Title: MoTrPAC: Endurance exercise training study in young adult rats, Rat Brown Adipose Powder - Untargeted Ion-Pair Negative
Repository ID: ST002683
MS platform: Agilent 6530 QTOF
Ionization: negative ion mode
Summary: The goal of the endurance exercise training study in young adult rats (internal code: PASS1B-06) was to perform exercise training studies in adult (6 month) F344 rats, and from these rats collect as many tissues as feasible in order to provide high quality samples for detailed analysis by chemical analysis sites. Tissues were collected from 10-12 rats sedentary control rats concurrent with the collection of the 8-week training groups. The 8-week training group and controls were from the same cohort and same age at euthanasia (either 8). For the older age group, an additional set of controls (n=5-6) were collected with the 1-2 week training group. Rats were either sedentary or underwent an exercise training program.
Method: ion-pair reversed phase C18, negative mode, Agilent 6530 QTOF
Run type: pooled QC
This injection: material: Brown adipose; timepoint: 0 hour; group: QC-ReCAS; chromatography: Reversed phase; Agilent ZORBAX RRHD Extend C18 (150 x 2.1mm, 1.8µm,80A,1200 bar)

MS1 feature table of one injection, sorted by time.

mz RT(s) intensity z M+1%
688.051 799 2.5e3 - -
873.050 799 2.3e3 - -
542.025 799 2.1e3 - -
566.035 799 2.0e3 - -
631.025 800 4.7e3 - -
649.023 800 4.5e3 - -
475.007 800 3.0e3 - -
879.061 800 2.8e3 - -
556.013 800 2.3e3 - -
895.060 800 2.2e3 - -
520.014 800 1.9e3 - -
750.067 800 1.9e3 - -
915.058 800 1.8e3 - -
913.053 800 1.8e3 - -
309.101 801 5.7e3 - -
677.033 801 5.0e3 - -
635.034 801 4.6e3 - -
593.028 801 4.4e3 - -
589.027 801 3.7e3 - -
550.017 801 2.7e3 - -
430.999 801 2.4e3 - -
425.006 801 2.4e3 - -
624.044 801 2.4e3 - -
590.029 801 2.3e3 - -
698.046 801 2.3e3 - -
534.028 801 2.1e3 - -
547.019 802 4.7e3 1 45
539.017 802 3.9e3 1 39
755.043 802 3.8e3 - -
638.035 802 2.8e3 - -
457.004 802 2.4e3 - -
588.024 802 2.4e3 - -
885.060 802 2.4e3 - -
871.044 802 2.3e3 - -
706.048 802 2.2e3 - -
398.996 802 2.1e3 - -
358.198 802 2.0e3 - -
518.008 802 2.0e3 - -
514.023 802 2.0e3 - -
911.038 802 1.9e3 - -
633.031 803 6.2e3 - -
519.016 803 4.0e3 - -
529.015 803 3.4e3 - -
664.034 803 3.1e3 - -
849.053 803 2.9e3 - -
459.001 803 2.6e3 - -
618.038 803 2.6e3 - -
568.020 803 2.5e3 - -
859.048 803 2.5e3 - -
580.036 803 2.4e3 - -
718.041 803 2.2e3 - -
407.000 803 2.1e3 - -
566.026 803 2.1e3 - -
893.059 803 2.0e3 - -
903.055 803 1.9e3 - -
643.035 804 5.1e3 - -
553.014 804 3.9e3 1 42
630.032 804 3.2e3 - -
684.040 804 2.9e3 - -
654.044 804 2.9e3 - -
622.041 804 2.6e3 - -
867.052 804 2.5e3 - -
435.005 804 2.4e3 - -
564.025 804 2.4e3 - -
899.046 804 1.9e3 - -
760.052 804 1.9e3 - -
768.052 804 1.8e3 - -
615.033 805 5.2e3 1 61
639.033 805 4.6e3 - -
667.036 805 4.2e3 1 59
545.018 805 3.9e3 - -
652.036 805 3.7e3 - -
527.014 805 3.5e3 - -
682.033 805 3.2e3 - -
418.997 805 3.0e3 - -
851.052 805 2.9e3 - -
469.012 805 2.9e3 - -
592.030 805 2.8e3 - -
126.988 805 2.2e3 - -
552.028 805 2.1e3 - -
411.008 805 2.0e3 - -
707.037 806 5.2e3 - -
627.031 806 4.8e3 - -
599.022 806 4.8e3 - -
809.043 806 4.0e3 - -
801.050 806 3.9e3 - -
670.043 806 3.3e3 - -
772.042 806 3.0e3 - -
449.151 806 2.9e3 - -
604.032 806 2.5e3 - -
861.051 806 2.3e3 1 69
574.024 806 2.2e3 - -
790.060 806 2.2e3 - -
62.987 806 1.8e3 - -
587.022 807 5.7e3 - -
705.037 807 5.2e3 - -
458.240 807 4.6e3 - -
614.029 807 3.5e3 - -
823.044 807 3.5e3 - -
501.013 807 3.4e3 - -
843.052 807 3.4e3 - -
690.043 807 3.3e3 - -
598.034 807 3.1e3 - -
525.015 807 3.1e3 - -
441.002 807 3.1e3 - -
618.027 807 2.7e3 - -
578.032 807 2.5e3 - -
857.054 807 2.5e3 - -
881.057 807 2.4e3 - -
437.002 807 2.2e3 - -
889.057 807 2.2e3 - -
873.060 807 2.2e3 - -
865.058 807 2.1e3 - -
897.049 807 2.0e3 - -
909.071 807 1.9e3 - -
585.327 807 1.8e3 - -
442.293 807 1.8e3 - -
901.069 807 1.8e3 - -
709.036 808 5.6e3 - -
671.037 808 5.0e3 1 61
629.034 808 5.0e3 - -
755.043 808 4.5e3 - -
555.354 808 4.3e3 - -
585.017 808 3.7e3 - -
514.286 808 3.4e3 - -
543.019 808 3.3e3 - -
503.009 808 3.3e3 - -
513.015 808 3.1e3 - -
712.040 808 2.7e3 - -
704.048 808 2.7e3 - -
780.055 808 2.7e3 - -
538.015 808 2.0e3 - -
814.057 808 1.8e3 - -
651.029 809 6.8e3 - -
611.033 809 5.4e3 1 55
733.037 809 5.3e3 1 54
661.035 809 5.3e3 - -
675.034 809 5.3e3 - -
693.035 809 5.2e3 - -
687.032 809 5.1e3 - -
679.036 809 4.9e3 1 64
635.024 809 4.5e3 - -
749.045 809 4.4e3 - -
785.045 809 4.1e3 - -
797.047 809 4.0e3 - -
803.045 809 3.9e3 - -
658.043 809 3.6e3 - -
829.050 809 3.5e3 - -
582.028 809 3.1e3 - -
841.050 809 3.1e3 - -
869.059 809 3.0e3 - -
845.053 809 2.9e3 - -
736.052 809 2.8e3 - -
493.010 809 2.7e3 - -
875.058 809 2.5e3 - -
883.057 809 2.3e3 - -
562.026 809 2.3e3 - -
584.038 809 2.0e3 - -
925.058 809 1.8e3 - -
645.029 810 5.8e3 1 55
757.041 810 4.7e3 - -
723.039 810 4.4e3 - -
551.020 810 4.2e3 - -
621.030 810 4.1e3 1 56
835.050 810 3.7e3 - -
781.042 810 3.7e3 - -
853.049 810 3.4e3 - -
557.018 810 3.4e3 - -
509.011 810 3.4e3 - -
499.011 810 2.9e3 - -
863.057 810 2.7e3 - -
766.049 810 2.6e3 - -
592.035 810 2.5e3 - -
784.062 810 2.4e3 - -
570.024 810 2.4e3 - -
806.048 810 2.4e3 - -
461.007 810 2.0e3 - -
406.995 810 1.8e3 - -
727.034 811 5.9e3 1 62
665.030 811 5.0e3 - -
689.036 811 4.7e3 - -
655.037 811 4.7e3 - -
773.042 811 4.6e3 - -
625.034 811 4.6e3 - -
533.011 811 3.8e3 1 43
811.050 811 3.7e3 - -
831.057 811 3.4e3 - -
692.042 811 3.2e3 - -
489.009 811 2.8e3 - -
887.057 811 2.0e3 - -
605.015 812 5.3e3 - -
659.036 812 5.2e3 1 61
743.039 812 5.0e3 - -
641.029 812 4.9e3 - -
681.028 812 4.9e3 - -
721.037 812 4.8e3 - -
697.036 812 4.8e3 - -
735.042 812 4.8e3 - -
767.045 812 4.7e3 - -
771.043 812 4.7e3 - -
779.045 812 4.6e3 - -
617.027 812 4.3e3 - -
761.041 812 4.3e3 - -
753.046 812 4.2e3 1 56
603.019 812 4.2e3 - -
833.048 812 4.0e3 - -
571.015 812 3.9e3 - -
821.044 812 3.8e3 - -
807.046 812 3.8e3 - -
607.026 812 3.8e3 - -
626.033 812 3.6e3 - -
543.012 812 3.5e3 - -
678.039 812 3.4e3 - -
726.043 812 3.3e3 - -
634.032 812 3.3e3 - -
847.052 812 2.8e3 1 65
877.058 812 2.5e3 - -
891.061 812 2.1e3 1 57
903.067 812 1.9e3 - -
619.025 813 6.8e3 - -
527.297 813 5.9e3 1 28
683.033 813 5.7e3 1 59
759.039 813 5.3e3 - -
464.301 813 5.1e3 - -
699.030 813 4.7e3 1 62
657.036 813 4.6e3 - -
775.044 813 4.5e3 1 60
799.049 813 4.1e3 - -
595.021 813 4.0e3 - -
829.058 813 4.0e3 - -
813.047 813 3.9e3 - -
827.053 813 2.9e3 - -
642.045 813 2.8e3 - -
756.049 813 2.8e3 - -
867.064 813 2.8e3 - -
477.008 813 2.6e3 - -
853.060 813 2.4e3 - -
586.014 813 2.0e3 - -
416.276 813 2.0e3 - -
850.056 813 1.9e3 - -
669.027 814 6.1e3 - -
663.028 814 5.6e3 - -
765.042 814 4.9e3 - -
769.045 814 4.8e3 - -
805.048 814 4.7e3 - -
615.020 814 4.7e3 - -
673.028 814 4.6e3 - -
817.053 814 4.2e3 - -
749.038 814 3.9e3 - -
819.048 814 3.8e3 - -
563.015 814 3.4e3 - -
656.047 814 3.2e3 - -
648.030 814 2.9e3 - -
752.048 814 2.8e3 - -
714.040 814 2.8e3 - -
610.027 814 2.8e3 - -
608.027 814 2.4e3 - -
450.998 814 2.4e3 - -
824.055 814 2.3e3 - -
872.042 814 1.8e3 - -
447.134 815 6.9e3 - -
695.032 815 5.4e3 1 58
717.040 815 4.4e3 - -
703.038 815 4.3e3 - -
793.048 815 4.0e3 - -
702.047 815 3.9e3 - -
795.041 815 3.8e3 - -
545.012 815 3.7e3 - -
803.052 815 3.6e3 1 77
708.042 815 3.4e3 - -
839.048 815 3.3e3 - -
541.005 815 3.2e3 - -
837.050 815 3.2e3 - -
532.111 815 3.0e3 - -
656.038 815 3.0e3 - -
758.042 815 2.9e3 - -
851.057 815 2.7e3 - -
786.054 815 2.7e3 - -
610.037 815 2.5e3 - -
859.056 815 2.3e3 1 83
741.039 816 5.7e3 - -
787.047 816 5.4e3 1 52
777.040 816 4.7e3 - -
791.043 816 4.6e3 - -
653.025 816 4.5e3 - -
731.034 816 4.4e3 - -
597.020 816 4.3e3 - -
688.037 816 3.4e3 - -
676.042 816 3.4e3 - -
510.128 816 3.2e3 - -
662.037 816 3.1e3 - -
617.085 816 3.1e3 - -
311.223 816 2.9e3 - -
489.003 816 2.4e3 - -
467.003 816 2.2e3 - -
810.050 816 2.1e3 - -
701.030 817 6.1e3 - -
637.025 817 5.8e3 - -
713.031 817 5.1e3 1 55
725.036 817 4.9e3 - -
737.038 817 4.6e3 1 61
783.056 817 4.5e3 - -
694.039 817 3.3e3 - -
855.051 817 3.2e3 1 56
764.047 817 2.9e3 - -
668.035 817 2.9e3 - -
525.007 817 2.9e3 - -
768.044 817 2.8e3 - -
664.355 817 2.6e3 - -
463.003 817 2.4e3 - -
552.012 817 2.0e3 - -
866.066 817 2.0e3 - -
844.061 817 1.9e3 - -
691.035 818 4.7e3 - -
685.035 818 4.5e3 - -
815.049 818 3.6e3 1 73
642.036 818 3.5e3 - -
658.040 818 3.4e3 - -
666.038 818 3.4e3 - -
720.043 818 3.2e3 - -
157.123 818 2.9e3 - -
491.000 818 2.7e3 - -
487.008 818 2.6e3 - -
568.011 818 2.5e3 - -
580.025 818 2.4e3 - -
871.062 818 2.2e3 - -
584.024 818 2.2e3 - -
905.059 818 2.1e3 - -
874.049 818 2.0e3 - -
715.037 819 6.1e3 - -
711.033 819 5.6e3 - -
745.035 819 5.2e3 - -
751.039 819 5.1e3 - -
729.040 819 5.0e3 1 57
445.200 819 4.7e3 - -
706.038 819 3.6e3 - -
825.049 819 3.5e3 - -
674.045 819 3.2e3 - -
724.044 819 2.9e3 - -
531.012 819 2.8e3 - -
718.044 819 2.7e3 - -
800.052 819 2.5e3 - -
796.046 819 2.4e3 - -
852.060 819 2.3e3 - -
838.062 819 2.2e3 - -
454.996 819 2.1e3 - -
622.023 819 2.0e3 - -
698.101 819 1.9e3 - -
696.380 819 1.9e3 - -
687.023 820 4.9e3 - -
763.036 820 4.3e3 - -
661.024 820 4.0e3 - -
735.035 820 3.9e3 - -
430.292 820 3.5e3 - -
823.051 820 3.5e3 - -
551.010 820 3.4e3 - -
722.046 820 3.3e3 - -
744.044 820 3.2e3 - -
778.047 820 3.2e3 - -
459.092 820 2.9e3 - -
507.002 820 2.7e3 - -
808.053 820 2.7e3 - -
802.053 820 2.5e3 - -
618.021 820 2.4e3 - -
600.019 820 2.3e3 - -
830.065 820 2.1e3 - -
842.053 820 1.9e3 - -
897.029 820 1.9e3 - -
590.015 820 1.9e3 - -
359.187 821 6.7e3 - -
747.042 821 5.3e3 1 49
655.021 821 4.8e3 - -
513.007 821 3.5e3 - -
632.026 821 3.3e3 - -
762.046 821 3.0e3 - -
826.039 821 2.9e3 - -
559.005 821 2.7e3 - -
686.042 821 2.6e3 - -
810.044 821 2.5e3 - -
606.021 821 2.0e3 - -
832.064 821 2.0e3 - -
954.253 821 1.9e3 - -
850.063 821 1.8e3 - -
684.034 822 3.0e3 - -
650.028 822 2.9e3 - -
784.052 822 2.8e3 - -
792.050 822 2.6e3 - -
820.053 822 2.5e3 - -
750.049 822 2.4e3 - -
828.052 822 2.2e3 - -
352.245 822 2.2e3 - -
836.055 822 2.1e3 - -
886.066 822 1.9e3 - -
499.004 822 1.9e3 - -
622.039 822 1.8e3 - -
846.064 822 1.8e3 - -
880.066 822 1.8e3 - -
709.032 823 5.0e3 - -
697.027 823 4.1e3 - -
1122.999 823 3.5e3 - -
